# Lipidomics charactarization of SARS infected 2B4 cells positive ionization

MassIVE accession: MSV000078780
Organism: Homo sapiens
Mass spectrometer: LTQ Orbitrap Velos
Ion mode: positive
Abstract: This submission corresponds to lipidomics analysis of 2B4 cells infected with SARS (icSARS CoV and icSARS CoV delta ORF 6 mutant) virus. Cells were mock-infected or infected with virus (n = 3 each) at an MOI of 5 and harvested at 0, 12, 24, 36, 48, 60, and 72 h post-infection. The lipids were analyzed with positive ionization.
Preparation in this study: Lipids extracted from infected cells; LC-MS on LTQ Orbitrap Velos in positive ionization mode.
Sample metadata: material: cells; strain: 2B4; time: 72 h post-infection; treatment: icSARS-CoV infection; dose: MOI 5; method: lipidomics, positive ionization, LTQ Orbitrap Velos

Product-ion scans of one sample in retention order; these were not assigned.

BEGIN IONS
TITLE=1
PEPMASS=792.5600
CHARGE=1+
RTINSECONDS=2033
183.9991 16
605.5829 14
606.5768 18
607.5760 100
609.4020 3
651.5079 4
774.5896 5
END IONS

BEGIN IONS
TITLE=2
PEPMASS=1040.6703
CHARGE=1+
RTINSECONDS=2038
536.6522 21
554.5461 3
698.5901 5
860.6627 12
878.7388 5
1022.7372 100
1023.8958 4
END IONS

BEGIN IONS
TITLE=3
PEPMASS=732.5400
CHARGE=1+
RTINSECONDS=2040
184.0198 100
185.0140 26
186.0153 11
END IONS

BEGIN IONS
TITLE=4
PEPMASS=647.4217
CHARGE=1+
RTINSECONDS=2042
123.9132 4
164.0446 4
233.7787 4
479.2342 9
535.2961 78
556.4258 4
591.3591 100
647.4221 64
END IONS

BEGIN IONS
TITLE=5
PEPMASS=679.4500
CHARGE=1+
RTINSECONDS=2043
184.0291 68
185.0339 21
186.0755 5
567.3632 6
605.4094 10
607.4270 9
623.4214 48
661.5004 100
END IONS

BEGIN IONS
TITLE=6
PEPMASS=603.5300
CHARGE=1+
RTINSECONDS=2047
247.2050 17
263.2261 15
265.2108 100
267.2433 9
319.2423 19
321.2530 23
341.3035 44
529.5316 21
547.4261 13
585.4755 15
END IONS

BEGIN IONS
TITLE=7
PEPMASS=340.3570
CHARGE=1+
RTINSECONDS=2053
95.0692 7
135.0624 8
247.2081 14
265.2657 29
266.2446 10
304.3062 31
305.2898 9
322.3362 68
323.3114 17
340.3576 100
END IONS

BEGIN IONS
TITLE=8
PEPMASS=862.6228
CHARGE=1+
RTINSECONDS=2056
520.5495 40
538.5513 15
563.5745 5
677.7071 10
700.6598 4
726.6550 5
731.7869 3
775.6265 3
844.6845 100
845.6756 4
END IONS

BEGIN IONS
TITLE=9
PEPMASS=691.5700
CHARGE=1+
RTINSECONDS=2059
184.0731 100
185.0767 28
186.0775 13
END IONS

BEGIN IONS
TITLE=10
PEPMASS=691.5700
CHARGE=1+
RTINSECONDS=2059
184.0093 100
185.0058 31
186.0245 15
550.5088 6
673.5960 18
END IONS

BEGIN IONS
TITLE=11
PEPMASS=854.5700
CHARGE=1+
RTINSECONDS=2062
184.0197 72
552.6855 8
579.5649 6
580.5971 9
655.6250 100
669.6034 41
794.6472 20
795.5274 14
836.6944 40
837.6141 7
END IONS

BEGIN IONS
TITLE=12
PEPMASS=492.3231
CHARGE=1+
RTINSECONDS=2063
264.2837 6
288.2386 5
380.2427 3
422.3091 4
435.2722 16
436.2660 31
437.1619 3
473.7729 9
474.5598 54
475.3414 100
END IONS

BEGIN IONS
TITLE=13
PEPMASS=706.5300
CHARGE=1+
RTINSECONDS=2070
184.0294 100
185.0255 23
186.0326 10
688.5723 5
END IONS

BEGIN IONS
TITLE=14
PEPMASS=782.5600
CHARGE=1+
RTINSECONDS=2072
184.0415 100
185.0409 20
186.0328 6
641.6008 19
723.5540 7
764.6396 6
END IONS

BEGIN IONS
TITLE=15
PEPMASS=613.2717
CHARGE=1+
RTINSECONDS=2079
239.1781 44
269.1905 4
327.2623 23
339.9691 16
488.5751 5
501.3003 5
556.4139 6
557.3766 40
594.6982 11
596.1235 100
END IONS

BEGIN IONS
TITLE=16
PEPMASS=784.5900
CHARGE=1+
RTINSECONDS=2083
184.0289 100
185.1004 3
464.3541 4
482.3797 6
599.5276 5
643.5378 14
725.5385 6
766.6125 17
END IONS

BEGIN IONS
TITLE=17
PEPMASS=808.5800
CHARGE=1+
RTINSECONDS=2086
184.0201 100
185.0241 15
537.3608 6
621.4655 6
649.4884 18
650.4851 20
667.5776 5
678.5388 10
762.6493 4
790.5192 7
END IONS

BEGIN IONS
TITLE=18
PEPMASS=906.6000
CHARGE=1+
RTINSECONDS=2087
184.0120 34
605.5828 22
606.7011 20
607.5826 29
633.5963 24
646.5831 82
847.5385 30
870.5285 24
888.6094 100
889.7243 32
END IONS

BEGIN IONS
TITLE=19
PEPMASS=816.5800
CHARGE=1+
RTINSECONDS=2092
184.0585 16
504.4026 4
522.3857 40
605.5955 4
631.6145 100
632.2701 4
798.6789 5
END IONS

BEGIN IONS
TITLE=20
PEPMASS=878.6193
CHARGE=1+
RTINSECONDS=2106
536.5234 26
554.6105 4
577.5736 16
578.5533 4
579.5723 18
605.5774 15
698.6180 4
819.6526 10
860.6508 100
861.7536 7
END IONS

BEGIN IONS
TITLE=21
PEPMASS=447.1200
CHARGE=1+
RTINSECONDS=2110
149.0446 32
151.0412 13
167.0550 13
326.9850 11
343.0145 48
359.0276 19
360.0280 17
361.0253 100
409.3056 29
410.3095 29
END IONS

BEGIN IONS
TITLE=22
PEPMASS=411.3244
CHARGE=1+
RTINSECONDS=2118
116.1343 12
149.0795 11
217.1902 12
240.8939 12
327.0755 24
329.2375 19
340.2357 50
354.2549 13
355.2591 65
396.2975 100
END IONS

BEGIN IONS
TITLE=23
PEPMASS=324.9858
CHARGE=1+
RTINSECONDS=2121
233.2363 15
251.2358 16
265.2472 19
269.1196 100
283.2413 28
289.2378 19
293.3111 16
306.3181 27
307.2919 68
308.2521 19
END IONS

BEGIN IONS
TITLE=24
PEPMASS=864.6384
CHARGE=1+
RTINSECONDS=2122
184.0731 100
213.8311 4
256.2617 4
266.2855 5
284.2946 14
289.0865 4
423.3526 4
433.5191 3
522.5242 66
575.7856 4
END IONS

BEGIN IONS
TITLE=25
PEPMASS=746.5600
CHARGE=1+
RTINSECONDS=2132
184.0332 100
185.0317 21
186.0311 7
359.2637 4
386.2496 4
388.2856 12
605.6530 6
728.4970 7
END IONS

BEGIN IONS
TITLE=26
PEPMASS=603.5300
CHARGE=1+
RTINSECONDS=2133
247.1757 18
263.1819 15
265.2247 100
319.2280 15
321.2731 22
341.2938 42
465.7172 13
529.5273 20
547.3836 20
585.5618 12
END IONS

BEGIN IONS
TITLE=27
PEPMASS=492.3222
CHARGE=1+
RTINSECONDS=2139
184.0728 58
205.1582 71
264.2694 36
270.2789 100
380.1697 71
418.2210 37
435.3363 70
436.2330 35
436.3405 65
437.1875 59
END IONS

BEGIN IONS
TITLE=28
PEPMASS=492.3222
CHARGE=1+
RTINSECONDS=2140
210.1213 3
253.2592 3
270.2383 4
435.2875 13
436.2551 31
437.2440 3
474.4445 24
475.3291 100
483.5393 5
END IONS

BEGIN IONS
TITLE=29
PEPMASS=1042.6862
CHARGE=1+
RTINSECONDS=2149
538.5075 20
556.5480 100
718.7057 14
880.6030 29
1024.7975 11
END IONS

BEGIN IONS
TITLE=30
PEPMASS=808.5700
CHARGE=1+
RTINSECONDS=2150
184.0287 100
185.0274 18
186.0305 4
537.3649 6
621.4807 7
649.4874 3
650.4907 11
666.5104 5
762.6178 4
END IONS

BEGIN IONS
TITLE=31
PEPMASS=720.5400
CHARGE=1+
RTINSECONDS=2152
124.9997 4
184.0731 100
185.0768 24
186.0775 10
END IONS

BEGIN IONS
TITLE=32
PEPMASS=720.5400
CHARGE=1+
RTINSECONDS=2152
184.0695 100
185.0627 29
186.0319 10
238.2557 3
336.2397 71
362.2599 6
364.2927 7
385.3117 36
702.5740 16
END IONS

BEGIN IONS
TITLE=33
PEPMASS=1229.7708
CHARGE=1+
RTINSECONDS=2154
366.2231 25
540.6331 100
702.6212 24
743.8090 16
864.6652 53
1026.8655 97
1067.8628 41
1198.2147 16
1211.9675 26
1212.9846 14
END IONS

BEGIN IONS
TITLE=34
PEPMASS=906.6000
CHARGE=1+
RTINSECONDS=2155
604.7924 34
605.7388 43
606.6440 35
607.5873 44
646.4799 46
832.8817 25
862.6215 22
888.8430 100
889.8032 46
892.4597 21
END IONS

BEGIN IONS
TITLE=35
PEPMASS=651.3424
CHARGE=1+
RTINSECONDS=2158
184.0188 6
193.0639 5
277.2200 8
295.2356 68
321.9794 33
341.2644 7
539.3196 9
594.5240 5
595.3580 100
634.2176 77
END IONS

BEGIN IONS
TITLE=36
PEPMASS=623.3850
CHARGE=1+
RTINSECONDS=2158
399.1348 4
455.1972 31
511.2602 100
567.3226 13
END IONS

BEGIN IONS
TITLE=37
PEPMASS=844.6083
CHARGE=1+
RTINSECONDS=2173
184.0732 27
252.2682 10
264.2683 100
282.2788 10
502.4980 5
504.5133 5
520.5078 7
659.5966 13
END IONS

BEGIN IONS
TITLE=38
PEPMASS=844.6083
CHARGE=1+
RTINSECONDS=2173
264.2190 33
502.5237 41
504.5452 7
520.5347 40
659.6285 100
660.2789 5
682.5956 21
END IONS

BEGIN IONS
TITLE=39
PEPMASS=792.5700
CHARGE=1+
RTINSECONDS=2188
184.0317 22
184.9721 3
605.6155 14
606.6270 16
607.6232 100
651.5870 23
733.5333 9
774.6438 6
END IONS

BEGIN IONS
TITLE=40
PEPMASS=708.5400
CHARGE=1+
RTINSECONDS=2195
124.9998 4
184.0731 100
185.0768 27
186.0776 11
END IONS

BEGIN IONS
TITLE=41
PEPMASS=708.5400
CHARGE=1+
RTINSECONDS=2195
184.0305 100
185.0126 32
186.0294 13
350.2266 9
359.2411 4
END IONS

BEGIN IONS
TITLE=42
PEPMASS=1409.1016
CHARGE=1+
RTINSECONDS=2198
703.6228 69
704.6587 5
705.7907 8
706.5813 77
720.6016 8
888.8406 7
889.6487 100
END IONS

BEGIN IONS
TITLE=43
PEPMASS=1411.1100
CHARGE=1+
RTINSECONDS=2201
703.6492 37
704.6339 65
705.6301 39
706.6217 51
707.6062 84
708.6173 43
721.6086 10
889.7345 43
890.6982 100
891.7031 80
END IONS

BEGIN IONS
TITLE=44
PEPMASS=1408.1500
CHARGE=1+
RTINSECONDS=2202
703.6256 55
704.6273 100
705.6102 62
718.6176 4
886.6875 27
887.6776 58
888.6943 51
END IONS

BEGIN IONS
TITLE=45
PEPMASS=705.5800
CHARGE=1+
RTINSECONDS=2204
184.0732 100
185.0770 26
186.0775 11
END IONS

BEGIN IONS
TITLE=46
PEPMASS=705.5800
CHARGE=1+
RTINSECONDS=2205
184.0315 100
185.0139 36
186.0928 15
687.6025 17
END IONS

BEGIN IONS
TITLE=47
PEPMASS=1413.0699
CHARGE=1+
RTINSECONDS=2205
706.5952 94
707.5988 100
720.5972 13
721.6122 13
889.7048 5
890.6968 8
892.8021 3
1354.1855 6
END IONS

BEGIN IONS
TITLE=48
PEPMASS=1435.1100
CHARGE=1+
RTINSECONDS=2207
703.6223 63
704.6891 3
731.6624 4
732.5926 82
746.6248 9
914.7367 6
915.6910 100
END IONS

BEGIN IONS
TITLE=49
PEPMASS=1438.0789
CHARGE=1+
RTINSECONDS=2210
706.6046 95
720.5973 10
732.5874 100
733.6871 6
746.6050 12
889.7390 5
915.6575 7
917.7383 5
918.7886 4
1379.1802 4
END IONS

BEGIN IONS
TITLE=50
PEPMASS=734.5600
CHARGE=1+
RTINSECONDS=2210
184.0278 100
185.0105 27
186.0125 11
376.2604 5
END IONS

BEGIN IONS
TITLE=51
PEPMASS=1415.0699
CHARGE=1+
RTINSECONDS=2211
706.5637 46
707.5686 92
708.5823 100
709.5826 43
720.6505 7
721.5822 12
722.5821 12
890.4927 6
891.7089 7
1356.1788 5
END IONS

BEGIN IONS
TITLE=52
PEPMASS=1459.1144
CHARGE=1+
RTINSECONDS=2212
703.6247 57
756.6012 91
770.6982 7
939.6689 100
END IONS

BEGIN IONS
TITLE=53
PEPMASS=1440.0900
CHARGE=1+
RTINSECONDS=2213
706.6098 57
707.6315 93
708.6002 47
721.6078 17
732.6206 46
733.6187 100
734.6387 62
746.6769 8
747.6018 9
1381.2002 15
END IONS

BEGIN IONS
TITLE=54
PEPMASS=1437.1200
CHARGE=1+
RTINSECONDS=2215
703.6412 37
704.6348 46
705.5935 36
731.7414 14
732.5754 45
733.5850 70
734.6749 41
915.7087 30
916.7000 100
917.7532 76
END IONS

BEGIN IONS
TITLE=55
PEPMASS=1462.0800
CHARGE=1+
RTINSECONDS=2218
706.6141 82
720.7352 8
730.6823 7
732.6541 8
756.5956 100
757.6129 6
758.6446 13
770.6219 10
941.7010 8
942.8204 11
END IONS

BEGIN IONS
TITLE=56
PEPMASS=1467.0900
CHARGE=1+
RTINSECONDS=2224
703.6589 29
732.6577 46
733.6704 100
734.6124 98
735.5847 47
747.7452 15
760.6724 16
761.6681 15
764.6318 36
947.7361 46
END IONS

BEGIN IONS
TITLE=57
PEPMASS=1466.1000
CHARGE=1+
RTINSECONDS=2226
732.5799 54
733.6021 100
734.6741 60
746.6292 8
747.6134 15
748.7076 9
760.6234 5
916.6848 5
917.6688 5
1407.2024 7
END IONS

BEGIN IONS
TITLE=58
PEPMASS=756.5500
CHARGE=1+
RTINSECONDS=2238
183.9971 100
572.4919 7
573.4871 7
696.5125 32
697.4960 52
END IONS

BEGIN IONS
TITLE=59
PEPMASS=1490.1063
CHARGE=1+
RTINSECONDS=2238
732.6088 82
733.6489 5
746.6792 10
757.6531 4
758.6321 100
772.6563 12
783.6750 3
915.6372 6
941.7932 5
1431.2262 5
END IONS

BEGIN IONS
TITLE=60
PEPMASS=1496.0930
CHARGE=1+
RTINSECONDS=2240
706.6414 5
732.6189 86
746.6786 16
764.6538 100
778.6685 11
790.6763 7
915.7877 7
1437.2747 7
END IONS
